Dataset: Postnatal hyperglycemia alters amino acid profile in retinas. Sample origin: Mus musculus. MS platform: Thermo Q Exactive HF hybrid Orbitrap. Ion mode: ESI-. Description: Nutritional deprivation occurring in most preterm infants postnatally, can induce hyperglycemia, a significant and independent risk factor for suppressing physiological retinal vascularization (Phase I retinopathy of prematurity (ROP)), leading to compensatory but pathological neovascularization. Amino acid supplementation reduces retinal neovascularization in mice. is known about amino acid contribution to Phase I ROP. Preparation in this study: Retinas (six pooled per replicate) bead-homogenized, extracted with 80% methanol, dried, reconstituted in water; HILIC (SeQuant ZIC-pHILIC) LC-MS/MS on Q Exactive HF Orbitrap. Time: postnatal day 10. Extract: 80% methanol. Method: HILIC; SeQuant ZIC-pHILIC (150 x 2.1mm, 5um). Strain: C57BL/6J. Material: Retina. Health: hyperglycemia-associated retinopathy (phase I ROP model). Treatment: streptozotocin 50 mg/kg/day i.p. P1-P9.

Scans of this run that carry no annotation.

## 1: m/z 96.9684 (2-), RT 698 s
LARGE, above 40% of base peak: 78.9579 | MEDIUM, 10-40%: 96.9685

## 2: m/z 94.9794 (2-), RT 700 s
LARGE, above 40% of base peak: 76.9688 | MEDIUM, 10-40%: 94.9794

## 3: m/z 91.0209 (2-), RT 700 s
LARGE, above 40% of base peak: 74.9896, 93.0002 | MEDIUM, 10-40%: 59.9660 | SMALL, below 10%: 75.9610, 91.0210

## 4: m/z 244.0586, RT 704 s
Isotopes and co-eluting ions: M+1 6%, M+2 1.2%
LARGE, above 40% of base peak: 60.9919, 78.9578, 96.9684 | MEDIUM, 10-40%: 95.9606, 122.9841 | SMALL, below 10%: 152.0108, 213.0898

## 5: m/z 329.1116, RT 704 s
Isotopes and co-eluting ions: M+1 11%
LARGE, above 40% of base peak: 146.0449 | MEDIUM, 10-40%: 102.0549 | SMALL, below 10%: 128.0343, 220.7516

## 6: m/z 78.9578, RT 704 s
LARGE, above 40% of base peak: 78.9579

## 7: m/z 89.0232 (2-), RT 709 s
LARGE, above 40% of base peak: 89.0232 | MEDIUM, 10-40%: 78.2937 | SMALL, below 10%: 52.6805, 58.2335, 64.7539, 87.1323, 91.1121, 106.5158

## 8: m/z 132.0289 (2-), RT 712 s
LARGE, above 40% of base peak: 88.0392 | MEDIUM, 10-40%: 71.0126, 115.0025, 132.0291 | SMALL, below 10%: 114.0186

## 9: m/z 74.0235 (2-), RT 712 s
LARGE, above 40% of base peak: 74.0235 | SMALL, below 10%: 51.0174, 53.2559, 53.3961, 60.9539, 66.5270, 68.0936, 69.8118, 69.8347, 70.3888, 71.9619, 77.1910, 78.5708, 78.7382, 87.4241, 89.6628, 93.1024, 94.0023

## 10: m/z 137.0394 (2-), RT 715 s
LARGE, above 40% of base peak: 92.0464 | MEDIUM, 10-40%: 74.0226, 119.0162, 137.0394 | SMALL, below 10%: 62.6639, 75.1571, 75.4095, 110.0282

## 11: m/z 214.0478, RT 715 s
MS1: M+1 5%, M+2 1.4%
LARGE, above 40% of base peak: 78.9579, 140.0108, 214.0480 | MEDIUM, 10-40%: 152.9949

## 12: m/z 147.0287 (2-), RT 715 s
LARGE, above 40% of base peak: 85.0285, 87.0076, 147.0288 | MEDIUM, 10-40%: 51.4297, 54.5543, 56.5403, 57.1466, 69.8365, 78.7613, 102.0552, 107.6824, 129.6594, 140.8055, 142.3063

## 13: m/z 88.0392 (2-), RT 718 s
LARGE, above 40% of base peak: 88.0392 | SMALL, below 10%: 57.0202, 67.4724, 76.0105, 78.5039, 99.0248

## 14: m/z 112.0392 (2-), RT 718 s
LARGE, above 40% of base peak: 68.0494 | MEDIUM, 10-40%: 54.3796, 66.1877, 68.2721, 74.4006, 107.3738, 120.4012

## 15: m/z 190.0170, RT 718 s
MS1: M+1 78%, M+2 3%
LARGE, above 40% of base peak: 112.0393 | MEDIUM, 10-40%: 68.0494 | SMALL, below 10%: 133.8866

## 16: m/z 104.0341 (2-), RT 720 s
LARGE, above 40% of base peak: 72.0079, 74.0235 | MEDIUM, 10-40%: 104.0343 | SMALL, below 10%: 54.4395, 77.7556, 79.2737, 124.9184

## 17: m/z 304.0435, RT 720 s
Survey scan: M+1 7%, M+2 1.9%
LARGE, above 40% of base peak: 78.9578, 171.0055 | SMALL, below 10%: 132.0297, 226.2582

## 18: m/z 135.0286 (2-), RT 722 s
LARGE, above 40% of base peak: 75.0076 | MEDIUM, 10-40%: 72.9919, 89.0232, 135.0290 | SMALL, below 10%: 52.9203, 59.0126, 66.7239, 69.2222, 79.4019, 85.1964, 88.3866

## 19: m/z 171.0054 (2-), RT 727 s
LARGE, above 40% of base peak: 78.9578 | MEDIUM, 10-40%: 171.0059 | SMALL, below 10%: 96.9683

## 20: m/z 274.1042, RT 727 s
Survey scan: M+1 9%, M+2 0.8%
LARGE, above 40% of base peak: 128.0342, 145.0609 | MEDIUM, 10-40%: 127.0501, 194.0931, 210.9912, 238.0834, 256.0940, 274.1040 | SMALL, below 10%: 82.0286, 84.0442, 109.0398, 211.0166, 212.1026

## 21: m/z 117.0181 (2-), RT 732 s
LARGE, above 40% of base peak: 73.0283 | MEDIUM, 10-40%: 117.0189 | SMALL, below 10%: 59.0973, 59.5687, 72.1042, 84.7360, 86.8008, 99.0075, 100.4159, 126.2237

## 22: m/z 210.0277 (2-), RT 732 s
LARGE, above 40% of base peak: 78.9579 | SMALL, below 10%: 96.9685, 217.1059

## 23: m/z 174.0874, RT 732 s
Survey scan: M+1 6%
LARGE, above 40% of base peak: 131.0815 | SMALL, below 10%: 88.0391

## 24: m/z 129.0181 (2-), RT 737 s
LARGE, above 40% of base peak: 85.0285, 129.0184 | MEDIUM, 10-40%: 58.2741, 71.5103, 99.6473, 101.0232

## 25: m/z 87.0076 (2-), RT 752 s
LARGE, above 40% of base peak: 87.0074 | MEDIUM, 10-40%: 72.9715, 78.2931, 92.3322

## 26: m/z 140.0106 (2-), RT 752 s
LARGE, above 40% of base peak: 78.9579 | SMALL, below 10%: 140.0114

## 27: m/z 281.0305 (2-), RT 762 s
LARGE, above 40% of base peak: 78.9578, 140.0107 | SMALL, below 10%: 213.8513, 213.8770

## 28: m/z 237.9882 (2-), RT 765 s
LARGE, above 40% of base peak: 78.9578, 96.9684, 140.0107 | SMALL, below 10%: 176.9354, 214.8101

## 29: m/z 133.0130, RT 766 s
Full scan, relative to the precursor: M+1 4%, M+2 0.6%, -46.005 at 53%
LARGE, above 40% of base peak: 71.0127, 115.0025 | MEDIUM, 10-40%: 133.0131 | SMALL, below 10%: 89.8885

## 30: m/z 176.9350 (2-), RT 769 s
LARGE, above 40% of base peak: 78.9579 | MEDIUM, 10-40%: 158.9244, 176.9352

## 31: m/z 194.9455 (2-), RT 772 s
LARGE, above 40% of base peak: 78.9579, 96.9684 | MEDIUM, 10-40%: 176.9352 | SMALL, below 10%: 158.9246

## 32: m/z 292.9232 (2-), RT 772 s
LARGE, above 40% of base peak: 78.9579, 96.9685, 176.9352, 194.9459 | MEDIUM, 10-40%: 213.6503 | SMALL, below 10%: 213.6246

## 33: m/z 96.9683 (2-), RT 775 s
LARGE, above 40% of base peak: 78.9578 | MEDIUM, 10-40%: 96.9685

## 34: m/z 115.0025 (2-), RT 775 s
LARGE, above 40% of base peak: 71.0126 | MEDIUM, 10-40%: 69.4191, 85.5524, 93.6551, 100.5651, 126.0490

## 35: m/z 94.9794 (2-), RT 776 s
LARGE, above 40% of base peak: 76.9688 | MEDIUM, 10-40%: 94.9795

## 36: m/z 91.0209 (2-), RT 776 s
LARGE, above 40% of base peak: 74.9896, 93.0002 | MEDIUM, 10-40%: 59.9661 | SMALL, below 10%: 75.9611, 91.0209

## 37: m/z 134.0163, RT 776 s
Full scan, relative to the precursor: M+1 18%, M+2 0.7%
LARGE, above 40% of base peak: 72.0159, 116.0058 | MEDIUM, 10-40%: 71.0126, 134.0167

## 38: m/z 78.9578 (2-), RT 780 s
LARGE, above 40% of base peak: 78.9578 | SMALL, below 10%: 62.9630

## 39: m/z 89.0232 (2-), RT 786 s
LARGE, above 40% of base peak: 89.0232 | SMALL, below 10%: 52.1805, 52.4026, 59.0831, 109.6376

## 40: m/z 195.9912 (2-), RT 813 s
LARGE, above 40% of base peak: 79.9562, 124.0062, 152.0014 | MEDIUM, 10-40%: 106.9797, 212.6562 | SMALL, below 10%: 80.9640, 195.9908

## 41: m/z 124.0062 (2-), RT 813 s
LARGE, above 40% of base peak: 79.9562, 124.0063 | SMALL, below 10%: 106.9795

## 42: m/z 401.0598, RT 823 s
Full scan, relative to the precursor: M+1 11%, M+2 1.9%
LARGE, above 40% of base peak: 96.0079, 96.9589, 128.0342, 285.0726, 303.0834 | MEDIUM, 10-40%: 146.0448, 182.0451, 212.2082 | SMALL, below 10%: 58.0286, 102.0550, 155.0448, 212.2334, 226.0350

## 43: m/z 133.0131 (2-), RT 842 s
LARGE, above 40% of base peak: 71.0127, 115.0025 | MEDIUM, 10-40%: 72.9919, 115.4449, 133.0135, 135.2345 | SMALL, below 10%: 51.7999, 62.4307, 94.7045, 100.5654

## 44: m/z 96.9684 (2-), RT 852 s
LARGE, above 40% of base peak: 78.9579 | SMALL, below 10%: 96.9685

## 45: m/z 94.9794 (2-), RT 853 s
LARGE, above 40% of base peak: 76.9688 | MEDIUM, 10-40%: 94.9794

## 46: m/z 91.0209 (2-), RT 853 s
LARGE, above 40% of base peak: 74.9896, 93.0002 | MEDIUM, 10-40%: 59.9661, 91.0209 | SMALL, below 10%: 75.9611

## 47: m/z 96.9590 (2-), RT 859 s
LARGE, above 40% of base peak: 78.9579, 96.9590 | SMALL, below 10%: 79.9562

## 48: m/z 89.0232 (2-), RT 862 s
LARGE, above 40% of base peak: 89.0233 | MEDIUM, 10-40%: 60.9919, 78.2937 | SMALL, below 10%: 64.8758

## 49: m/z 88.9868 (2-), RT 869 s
LARGE, above 40% of base peak: 60.9920, 88.9868 | MEDIUM, 10-40%: 52.2660, 65.5484

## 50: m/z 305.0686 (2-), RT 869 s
LARGE, above 40% of base peak: 128.0343, 143.0453, 213.4417, 254.0783, 272.0882 | MEDIUM, 10-40%: 74.0236, 99.0551, 146.0453, 160.0060, 179.0454, 210.0872, 213.4168, 303.4376, 305.0702, 338.0476 | SMALL, below 10%: 86.0235, 97.0397, 279.3492

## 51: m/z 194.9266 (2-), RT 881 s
LARGE, above 40% of base peak: 96.9589

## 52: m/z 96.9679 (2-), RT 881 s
LARGE, above 40% of base peak: 78.9579, 79.9561

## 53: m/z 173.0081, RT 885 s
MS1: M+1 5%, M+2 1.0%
LARGE, above 40% of base peak: 85.0283 | MEDIUM, 10-40%: 111.0076, 129.0181

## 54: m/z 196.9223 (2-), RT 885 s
LARGE, above 40% of base peak: 96.9590, 98.9548 | MEDIUM, 10-40%: 98.9632 | SMALL, below 10%: 218.4952

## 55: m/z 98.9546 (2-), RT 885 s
LARGE, above 40% of base peak: 98.9549 | MEDIUM, 10-40%: 81.9520 | SMALL, below 10%: 65.5994, 70.8791, 100.5638, 118.0396

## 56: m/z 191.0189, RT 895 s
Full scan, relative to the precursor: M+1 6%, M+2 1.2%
LARGE, above 40% of base peak: 111.0076 | MEDIUM, 10-40%: 85.0283, 87.0076, 191.0191 | SMALL, below 10%: 57.0333, 67.0178, 129.0184

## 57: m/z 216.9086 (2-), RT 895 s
LARGE, above 40% of base peak: 96.9589 | SMALL, below 10%: 216.9097

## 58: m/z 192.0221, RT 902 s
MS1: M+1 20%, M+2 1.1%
LARGE, above 40% of base peak: 112.0110 | MEDIUM, 10-40%: 86.0317, 87.0076, 88.0110, 111.0075, 192.0222 | SMALL, below 10%: 57.0333, 85.0281, 130.0217, 174.0128

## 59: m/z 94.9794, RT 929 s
LARGE, above 40% of base peak: 76.9688 | MEDIUM, 10-40%: 94.9794

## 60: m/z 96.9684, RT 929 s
LARGE, above 40% of base peak: 78.9579 | SMALL, below 10%: 79.9563, 96.9682
